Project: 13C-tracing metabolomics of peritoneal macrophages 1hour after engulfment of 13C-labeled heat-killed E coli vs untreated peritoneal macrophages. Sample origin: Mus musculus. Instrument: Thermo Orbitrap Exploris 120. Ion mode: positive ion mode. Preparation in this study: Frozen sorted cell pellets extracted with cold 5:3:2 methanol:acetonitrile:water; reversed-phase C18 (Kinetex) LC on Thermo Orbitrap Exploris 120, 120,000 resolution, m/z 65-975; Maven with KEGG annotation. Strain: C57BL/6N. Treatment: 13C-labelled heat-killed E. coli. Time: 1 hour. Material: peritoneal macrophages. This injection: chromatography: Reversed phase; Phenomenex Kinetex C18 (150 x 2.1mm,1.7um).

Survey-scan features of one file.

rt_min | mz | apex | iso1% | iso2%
3.70 | 816.552 | 8.8e4 | - | -
3.70 | 797.589 | 8.8e4 | - | -
3.70 | 741.526 | 8.7e4 | - | -
3.70 | 770.606 | 8.7e4 | - | -
3.70 | 909.547 | 7.6e4 | - | -
3.70 | 872.539 | 7.4e4 | - | -
3.70 | 767.070 | 7.4e4 | - | -
3.70 | 794.061 | 7.2e4 | - | -
3.70 | 918.542 | 6.9e4 | - | -
3.70 | 809.085 | 6.7e4 | - | -
3.70 | 807.069 | 6.6e4 | - | -
3.70 | 809.651 | 6.0e4 | - | -
3.71 | 140.068 | 4.2e5 | - | -
3.71 | 794.570 | 3.6e5 | - | -
3.71 | 798.542 | 1.7e5 | 48 | -
3.71 | 754.062 | 1.2e5 | 41 | -
3.71 | 304.300 | 1.2e5 | - | -
3.71 | 753.588 | 1.1e5 | - | -
3.71 | 345.897 | 9.6e4 | - | -
3.71 | 230.248 | 9.5e4 | - | -
3.71 | 785.085 | 9.3e4 | - | -
3.71 | 835.604 | 8.7e4 | - | -
3.71 | 454.293 | 8.0e4 | - | -
3.71 | 277.910 | 8.0e4 | - | -
3.71 | 730.575 | 7.8e4 | - | -
3.71 | 317.903 | 7.0e4 | - | -
3.71 | 810.526 | 6.5e4 | - | -
3.71 | 116.082 | 6.3e4 | - | -
3.71 | 118.086 | 7.2e5 | - | -
3.71 | 224.988 | 5.1e5 | - | -
3.71 | 101.035 | 3.6e5 | - | -
3.71 | 100.112 | 2.6e5 | - | -
3.71 | 538.520 | 1.7e5 | - | -
3.71 | 149.023 | 1.7e5 | - | -
3.71 | 284.331 | 8.5e4 | - | -
3.71 | 773.589 | 7.9e4 | - | -
3.72 | 813.685 | 8.1e5 | 52 | 16
3.72 | 784.582 | 5.4e5 | - | -
3.72 | 718.539 | 4.0e5 | 49 | -
3.72 | 407.346 | 3.5e5 | 64 | -
3.72 | 806.569 | 3.5e5 | 58 | -
3.72 | 84.510 | 3.5e5 | - | -
3.72 | 832.585 | 2.9e5 | 60 | -
3.72 | 78.175 | 2.7e5 | - | -
3.72 | 787.668 | 2.3e5 | 49 | -
3.72 | 836.544 | 2.3e5 | - | -
3.72 | 744.590 | 2.2e5 | - | -
3.72 | 674.512 | 2.2e5 | - | -
3.72 | 774.601 | 1.9e5 | - | -
3.72 | 766.574 | 1.9e5 | - | -
3.72 | 222.954 | 1.8e5 | - | -
3.72 | 812.544 | 1.7e5 | - | -
3.72 | 720.555 | 1.7e5 | - | -
3.72 | 771.575 | 1.6e5 | 90 | -
3.72 | 87.401 | 1.5e5 | - | -
3.72 | 84.622 | 1.5e5 | - | -
3.72 | 769.594 | 1.4e5 | - | -
3.72 | 796.617 | 1.2e5 | - | -
3.72 | 746.605 | 1.1e5 | - | -
3.72 | 702.563 | 8.3e4 | - | -
3.72 | 743.542 | 8.2e4 | - | -
3.72 | 738.543 | 8.0e4 | - | -
3.72 | 834.526 | 7.5e4 | - | -
3.72 | 772.623 | 7.3e4 | - | -
3.72 | 87.512 | 6.0e4 | - | -
3.72 | 224.989 | 1.0e6 | - | -
3.72 | 744.555 | 5.5e5 | 41 | -
3.72 | 221.994 | 5.1e5 | - | -
3.72 | 398.340 | 4.6e5 | - | -
3.72 | 810.601 | 4.2e5 | - | -
3.72 | 747.574 | 2.8e5 | 25 | -
3.72 | 790.558 | 2.5e5 | - | -
3.72 | 762.528 | 2.2e5 | 29 | -
3.72 | 201.973 | 1.6e5 | - | -
3.72 | 763.595 | 1.6e5 | - | -
3.72 | 838.560 | 1.3e5 | - | -
3.72 | 357.803 | 1.2e5 | - | -
3.72 | 799.669 | 9.6e4 | - | -
3.72 | 690.563 | 9.6e4 | - | -
3.72 | 742.651 | 8.3e4 | - | -
3.73 | 333.425 | 7.4e5 | - | -
3.73 | 354.932 | 5.1e5 | - | -
3.73 | 385.333 | 1.8e5 | - | -
3.73 | 177.981 | 5.9e5 | - | -
3.73 | 167.216 | 5.0e5 | - | -
3.73 | 313.929 | 5.0e5 | - | -
3.73 | 424.748 | 4.4e5 | - | -
3.73 | 341.924 | 4.2e5 | - | -
3.73 | 384.290 | 4.1e5 | - | -
3.73 | 189.489 | 4.0e5 | - | -
3.73 | 415.132 | 3.8e5 | - | -
3.73 | 331.418 | 1.8e5 | - | -
3.74 | 123.040 | 8.2e5 | - | -
3.74 | 493.729 | 7.9e5 | 66 | -
3.74 | 419.756 | 6.8e5 | - | -
3.74 | 264.132 | 6.8e5 | - | -
3.74 | 255.939 | 6.7e5 | - | -
3.74 | 169.046 | 6.4e5 | - | -
3.74 | 131.034 | 6.3e5 | - | -
3.74 | 383.789 | 4.8e5 | - | -
3.74 | 707.542 | 4.4e5 | - | -
3.74 | 389.727 | 3.7e5 | - | -
3.74 | 285.645 | 2.7e5 | - | -
3.74 | 736.577 | 2.5e5 | - | -
3.74 | 115.050 | 2.0e5 | - | -
3.74 | 200.000 | 1.0e6 | - | -
3.74 | 114.558 | 9.9e5 | - | -
3.74 | 332.911 | 8.0e5 | - | -
3.74 | 101.012 | 7.7e5 | - | -
3.74 | 401.761 | 6.7e5 | - | -
3.74 | 228.008 | 6.6e5 | - | -
3.74 | 296.966 | 5.7e5 | - | -
3.74 | 758.570 | 5.6e5 | 50 | -
3.74 | 420.266 | 5.6e5 | - | -
3.74 | 421.766 | 5.4e5 | - | -
3.74 | 788.608 | 5.3e5 | - | -
3.74 | 494.729 | 5.3e5 | - | -
3.74 | 204.020 | 4.9e5 | - | -
3.74 | 430.748 | 4.8e5 | - | -
3.74 | 190.978 | 4.7e5 | - | -
3.74 | 265.132 | 3.9e5 | - | -
3.74 | 69.994 | 3.7e5 | - | -
3.74 | 83.039 | 3.7e5 | - | -
3.74 | 730.538 | 3.6e5 | - | -
3.74 | 128.019 | 3.6e5 | - | -
3.74 | 768.591 | 3.3e5 | - | -
3.74 | 98.961 | 3.1e5 | - | -
3.74 | 472.246 | 2.9e5 | - | -
3.74 | 92.006 | 2.8e5 | - | -
3.74 | 408.759 | 1.2e6 | - | -
3.74 | 400.748 | 1.2e6 | - | -
3.74 | 161.970 | 1.1e6 | - | -
3.74 | 304.903 | 8.7e5 | - | -
3.74 | 312.943 | 8.4e5 | - | -
3.74 | 203.022 | 8.4e5 | - | -
3.74 | 163.491 | 8.1e5 | - | -
3.74 | 288.893 | 7.9e5 | - | -
3.74 | 450.228 | 7.8e5 | 61 | -
3.74 | 108.518 | 7.7e5 | - | -
3.74 | 794.606 | 7.5e5 | 46 | -
3.74 | 291.885 | 6.7e5 | - | -
3.74 | 174.999 | 6.6e5 | - | -
3.74 | 424.766 | 6.4e5 | - | -
3.74 | 143.981 | 6.2e5 | - | -
3.74 | 77.500 | 5.8e5 | - | -
3.74 | 386.732 | 5.1e5 | - | -
3.74 | 445.735 | 5.0e5 | - | -
3.74 | 246.161 | 5.0e5 | - | -
3.74 | 101.010 | 4.9e5 | - | -
3.74 | 211.011 | 4.6e5 | - | -
3.74 | 290.887 | 4.5e5 | - | -
3.74 | 82.022 | 4.4e5 | - | -
3.74 | 100.932 | 3.9e5 | - | -
3.74 | 331.914 | 3.9e5 | - | -
3.74 | 418.250 | 3.5e5 | - | -
3.74 | 378.735 | 3.4e5 | - | -
3.74 | 208.015 | 3.1e5 | - | -
3.75 | 101.509 | 1.2e6 | - | -
3.75 | 142.991 | 1.2e6 | - | -
3.75 | 393.740 | 1.1e6 | 52 | -
3.75 | 371.264 | 1.1e6 | 67 | -
3.75 | 354.136 | 1.1e6 | - | -
3.75 | 158.986 | 1.1e6 | - | -
3.75 | 142.959 | 1.1e6 | - | -
3.75 | 415.763 | 1.1e6 | 31 | -
3.75 | 167.986 | 9.9e5 | - | -
3.75 | 137.988 | 9.8e5 | - | -
3.75 | 110.542 | 9.8e5 | - | -
3.75 | 254.148 | 9.3e5 | 45 | -
3.75 | 706.539 | 9.0e5 | - | -
3.75 | 113.518 | 8.8e5 | - | -
3.75 | 145.954 | 8.7e5 | - | -
3.75 | 178.991 | 8.7e5 | - | -
3.75 | 117.960 | 8.2e5 | - | -
3.75 | 119.528 | 8.1e5 | - | -
3.75 | 123.049 | 8.0e5 | - | -
3.75 | 399.740 | 7.9e5 | 41 | -
3.75 | 91.009 | 7.8e5 | - | -
3.75 | 391.778 | 7.7e5 | 33 | -
3.75 | 406.748 | 7.5e5 | - | -
3.75 | 112.517 | 7.4e5 | - | -
3.75 | 78.999 | 7.3e5 | - | -
3.75 | 307.900 | 7.1e5 | - | -
3.75 | 92.504 | 7.0e5 | - | -
3.75 | 185.997 | 7.0e5 | - | -
3.75 | 421.227 | 6.8e5 | - | -
3.75 | 410.762 | 5.9e5 | - | -
3.75 | 83.536 | 5.9e5 | - | -
3.75 | 102.533 | 5.8e5 | - | -
3.75 | 718.575 | 5.7e5 | 57 | -
3.75 | 119.029 | 5.6e5 | - | -
3.75 | 508.376 | 5.6e5 | - | -
3.75 | 157.989 | 5.5e5 | - | -
3.75 | 83.038 | 5.5e5 | - | -
3.75 | 121.023 | 5.4e5 | - | -
3.75 | 449.228 | 5.2e5 | - | -
3.75 | 784.585 | 5.2e5 | 62 | -
3.75 | 110.014 | 5.1e5 | - | -
3.75 | 110.008 | 4.8e5 | - | -
3.75 | 242.011 | 4.6e5 | - | -
3.75 | 160.972 | 4.4e5 | - | -
3.75 | 504.345 | 4.4e5 | - | -
3.75 | 417.847 | 4.4e5 | - | -
3.75 | 472.735 | 4.2e5 | - | -
3.75 | 133.032 | 4.2e5 | - | -
3.75 | 357.301 | 4.2e5 | - | -
3.75 | 142.984 | 4.0e5 | - | -
3.75 | 128.951 | 3.6e5 | - | -
3.75 | 122.964 | 3.6e5 | - | -
3.75 | 160.970 | 3.4e5 | - | -
3.75 | 409.272 | 3.4e5 | - | -
3.75 | 430.215 | 3.4e5 | - | -
3.75 | 689.560 | 3.4e5 | - | -
3.75 | 441.277 | 3.4e5 | - | -
3.75 | 788.394 | 3.2e5 | - | -
3.75 | 412.777 | 1.1e6 | 44 | -
3.75 | 480.721 | 1.0e6 | 89 | -
3.75 | 133.530 | 9.5e5 | - | -
3.75 | 281.651 | 8.1e5 | - | -
3.75 | 133.033 | 7.8e5 | - | -
3.75 | 91.006 | 7.7e5 | - | -
3.75 | 79.018 | 7.0e5 | - | -
3.75 | 163.984 | 6.1e5 | - | -
3.75 | 175.492 | 6.1e5 | - | -
3.75 | 470.238 | 6.1e5 | - | -
3.75 | 414.763 | 5.7e5 | - | -
3.75 | 132.032 | 5.1e5 | - | -
3.75 | 392.756 | 5.0e5 | 78 | -
3.75 | 478.329 | 5.0e5 | - | -
3.75 | 408.727 | 4.7e5 | - | -
3.75 | 187.981 | 4.7e5 | - | -
3.75 | 443.256 | 4.7e5 | 86 | -
3.75 | 131.022 | 4.5e5 | - | -
3.75 | 411.758 | 4.3e5 | - | -
3.75 | 185.023 | 4.3e5 | - | -
3.75 | 491.714 | 4.2e5 | - | -
3.75 | 402.263 | 4.0e5 | - | -
3.75 | 68.495 | 3.7e5 | - | -
3.75 | 161.995 | 3.6e5 | - | -
3.75 | 142.978 | 3.6e5 | - | -
3.75 | 394.749 | 3.5e5 | - | -
3.75 | 133.975 | 3.2e5 | - | -
3.75 | 413.756 | 3.2e5 | - | -
3.75 | 433.772 | 2.8e5 | - | -
3.76 | 131.035 | 1.2e6 | - | -
3.76 | 431.756 | 1.1e6 | - | -
3.76 | 401.245 | 1.0e6 | - | -
3.76 | 428.269 | 8.7e5 | 49 | -
3.76 | 118.029 | 8.1e5 | - | -
3.76 | 154.486 | 7.8e5 | - | -
3.76 | 402.735 | 7.4e5 | - | -
3.76 | 786.890 | 7.3e5 | 64 | -
3.76 | 746.570 | 6.6e5 | - | -
3.76 | 104.031 | 6.6e5 | - | -
3.76 | 91.028 | 6.4e5 | - | -
3.76 | 459.246 | 6.3e5 | - | -
3.76 | 172.977 | 6.0e5 | - | -
3.76 | 731.607 | 5.6e5 | - | -
3.76 | 129.979 | 5.3e5 | - | -
3.76 | 429.240 | 5.3e5 | - | -
3.76 | 403.743 | 4.1e5 | - | -
3.76 | 444.257 | 3.6e5 | 64 | -
3.76 | 484.770 | 3.3e5 | - | -
3.76 | 386.750 | 6.0e5 | - | -
3.76 | 131.023 | 4.0e5 | - | -
3.76 | 409.260 | 2.6e5 | - | -
3.77 | 421.735 | 5.4e5 | - | -
3.77 | 184.073 | 2.5e5 | - | -
3.77 | 149.988 | 1.2e6 | - | -
3.77 | 379.251 | 8.2e5 | 63 | -
3.77 | 378.243 | 8.1e5 | - | -
3.77 | 413.780 | 7.9e5 | 65 | -
3.77 | 105.016 | 7.0e5 | - | -
3.77 | 398.766 | 6.7e5 | - | -
3.77 | 432.258 | 6.1e5 | - | -
3.77 | 420.277 | 5.3e5 | - | -
3.77 | 701.560 | 4.5e5 | - | -
3.77 | 678.508 | 3.6e5 | - | -
3.77 | 759.931 | 3.3e5 | - | -
3.77 | 479.723 | 2.7e5 | - | -
3.78 | 182.981 | 7.1e5 | - | -
3.78 | 154.986 | 5.3e5 | - | -
3.78 | 137.038 | 5.2e5 | - | -
3.78 | 446.237 | 5.0e5 | - | -
3.78 | 392.732 | 4.6e5 | - | -
3.78 | 407.249 | 4.0e5 | - | -
3.78 | 127.972 | 2.4e5 | - | -
3.78 | 449.727 | 1.3e6 | - | -
3.78 | 471.246 | 1.0e6 | 43 | -
3.78 | 108.023 | 7.4e5 | - | -
3.78 | 129.536 | 6.7e5 | - | -
3.78 | 422.743 | 6.2e5 | - | -
3.78 | 406.758 | 5.6e5 | - | -
3.78 | 526.314 | 4.1e5 | - | -
3.78 | 119.514 | 3.9e5 | - | -
3.78 | 401.747 | 3.9e5 | - | -
3.78 | 370.355 | 3.6e5 | - | -
3.78 | 101.011 | 3.5e5 | - | -
3.78 | 404.236 | 3.4e5 | - | -
3.78 | 96.515 | 2.8e5 | - | -
3.78 | 425.268 | 5.8e5 | - | -
3.78 | 342.278 | 4.5e5 | - | -
3.78 | 429.715 | 4.4e5 | - | -
3.78 | 331.647 | 2.8e5 | - | -
3.78 | 459.747 | 2.8e5 | - | -
3.78 | 464.723 | 2.6e5 | - | -
3.79 | 119.029 | 6.7e5 | - | -
3.79 | 311.133 | 5.3e5 | - | -
3.79 | 432.764 | 4.6e5 | - | -
3.79 | 378.745 | 4.6e5 | - | -
3.79 | 89.003 | 3.1e5 | - | -
3.79 | 422.237 | 2.9e5 | - | -
3.79 | 788.545 | 2.8e5 | - | -
3.79 | 433.735 | 4.3e5 | - | -
3.79 | 160.973 | 4.2e5 | - | -
3.79 | 184.989 | 3.9e5 | - | -
3.80 | 246.862 | 6.9e5 | - | -
3.80 | 143.959 | 6.2e5 | - | -
3.80 | 117.530 | 5.7e5 | - | -
3.80 | 484.268 | 3.7e5 | - | -
3.80 | 411.740 | 3.3e5 | - | -
3.80 | 405.824 | 3.1e5 | - | -
3.80 | 90.005 | 1.2e6 | - | -
3.80 | 172.006 | 8.0e5 | - | -
3.80 | 441.811 | 3.8e5 | - | -
3.80 | 264.873 | 2.9e5 | - | -
3.80 | 100.932 | 2.7e5 | - | -
3.81 | 196.017 | 1.2e6 | - | -
3.81 | 429.213 | 8.5e5 | - | -
3.81 | 97.969 | 7.7e5 | - | -
3.81 | 169.977 | 6.4e5 | - | -
3.81 | 320.883 | 5.9e5 | - | -
3.81 | 213.983 | 4.9e5 | - | -
3.81 | 115.979 | 3.7e5 | - | -
3.81 | 345.931 | 3.1e5 | - | -
3.81 | 117.025 | 2.9e5 | - | -
3.81 | 140.951 | 2.7e5 | - | -
3.81 | 130.159 | 2.5e5 | - | -
3.81 | 441.277 | 1.9e5 | - | -
3.81 | 147.970 | 1.9e5 | - | -
3.81 | 174.953 | 1.3e6 | - | -
3.81 | 107.020 | 8.3e5 | - | -
3.81 | 203.081 | 5.2e5 | - | -
3.81 | 96.961 | 3.6e5 | - | -
3.81 | 316.891 | 3.0e5 | - | -
3.81 | 129.524 | 1.9e5 | - | -
3.81 | 137.000 | 1.8e5 | - | -
3.82 | 199.975 | 7.5e5 | - | -
3.82 | 165.983 | 6.3e5 | - | -
3.82 | 155.987 | 5.9e5 | - | -
3.82 | 181.993 | 5.3e5 | - | -
3.82 | 277.860 | 4.7e5 | - | -
3.82 | 299.913 | 3.8e5 | - | -
3.82 | 83.536 | 1.8e5 | - | -
3.82 | 282.910 | 1.1e6 | - | -
3.82 | 112.528 | 9.2e5 | - | -
3.82 | 143.959 | 5.2e5 | - | -
3.82 | 295.871 | 2.9e5 | - | -
3.82 | 70.013 | 2.8e5 | - | -
3.82 | 208.021 | 2.4e5 | - | -
3.82 | 332.911 | 2.4e5 | - | -
3.82 | 249.939 | 2.3e5 | - | -
3.83 | 157.974 | 8.6e5 | - | -
3.83 | 98.016 | 6.9e5 | - | -
3.83 | 99.514 | 6.8e5 | - | -
3.83 | 303.904 | 6.1e5 | - | -
3.83 | 107.518 | 5.6e5 | - | -
3.83 | 396.903 | 4.7e5 | - | -
3.83 | 161.494 | 4.7e5 | - | -
3.83 | 119.514 | 3.8e5 | - | -
3.83 | 276.897 | 2.3e5 | - | -
3.83 | 170.961 | 2.1e5 | - | -
3.83 | 96.011 | 1.6e5 | - | -
3.83 | 250.973 | 1.5e5 | - | -
3.83 | 213.946 | 7.6e5 | - | -
3.83 | 168.999 | 4.6e5 | - | -
3.83 | 105.520 | 4.3e5 | - | -
3.83 | 259.894 | 3.8e5 | - | -
3.83 | 72.937 | 3.4e5 | - | -
3.83 | 119.025 | 3.4e5 | - | -
3.83 | 481.982 | 2.9e5 | - | -
3.83 | 123.040 | 2.8e5 | - | -
3.83 | 234.460 | 2.6e5 | - | -
3.83 | 169.002 | 2.5e5 | - | -
3.83 | 95.044 | 2.5e5 | - | -
3.83 | 99.516 | 2.3e5 | - | -
3.83 | 109.516 | 2.1e5 | - | -
3.83 | 289.893 | 1.9e5 | - | -
3.83 | 125.530 | 8.1e5 | - | -
3.83 | 182.981 | 5.7e5 | - | -
3.83 | 181.996 | 4.4e5 | - | -
3.83 | 177.980 | 3.0e5 | - | -
3.83 | 117.026 | 3.0e5 | - | -
3.83 | 140.981 | 2.9e5 | - | -
3.83 | 163.491 | 2.3e5 | - | -
3.83 | 336.803 | 2.0e5 | - | -
3.83 | 328.909 | 1.7e5 | - | -
3.83 | 237.020 | 1.4e5 | - | -
3.84 | 359.819 | 8.1e5 | - | -
3.84 | 139.041 | 5.2e5 | - | -
